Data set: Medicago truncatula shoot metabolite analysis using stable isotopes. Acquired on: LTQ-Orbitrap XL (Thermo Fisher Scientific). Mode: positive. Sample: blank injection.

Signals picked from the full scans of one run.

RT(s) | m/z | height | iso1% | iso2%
3261 | 517.227 | 1.5e4 | - | -
3261 | 661.306 | 1.4e4 | - | -
3261 | 526.287 | 1.4e4 | - | -
3261 | 414.182 | 1.4e4 | - | -
3261 | 364.197 | 1.4e4 | - | -
3261 | 1221.346 | 1.3e4 | - | -
3261 | 558.298 | 1.2e4 | - | -
3261 | 464.359 | 1.2e4 | - | -
3263 | 727.526 | 2.3e4 | - | -
3263 | 465.247 | 2.1e4 | - | -
3263 | 418.244 | 1.8e4 | - | -
3263 | 295.116 | 1.8e4 | - | -
3263 | 705.368 | 1.5e4 | - | -
3263 | 625.320 | 1.4e4 | - | -
3263 | 686.558 | 1.4e4 | - | -
3263 | 381.244 | 1.3e4 | - | -
3263 | 426.219 | 1.3e4 | - | -
3263 | 617.476 | 1.3e4 | - | -
3263 | 493.242 | 1.2e4 | - | -
3263 | 457.351 | 1.2e4 | - | -
3263 | 547.398 | 1.2e4 | - | -
3263 | 393.189 | 1.2e4 | - | -
3265 | 804.553 | 2.0e4 | - | -
3265 | 523.289 | 1.7e4 | - | -
3265 | 352.197 | 1.7e4 | - | -
3265 | 649.341 | 1.7e4 | - | -
3265 | 781.557 | 1.6e4 | - | -
3265 | 738.486 | 1.4e4 | - | -
3265 | 574.293 | 1.3e4 | - | -
3265 | 519.403 | 1.3e4 | - | -
3265 | 737.517 | 1.3e4 | - | -
3265 | 687.543 | 1.2e4 | - | -
3265 | 741.548 | 1.2e4 | - | -
3265 | 763.535 | 1.1e4 | - | -
3265 | 188.610 | 1.1e4 | - | -
3268 | 462.335 | 3.8e4 | - | -
3268 | 848.632 | 2.6e4 | - | -
3268 | 826.678 | 2.3e4 | - | -
3268 | 643.295 | 1.9e4 | - | -
3268 | 468.281 | 1.6e4 | - | -
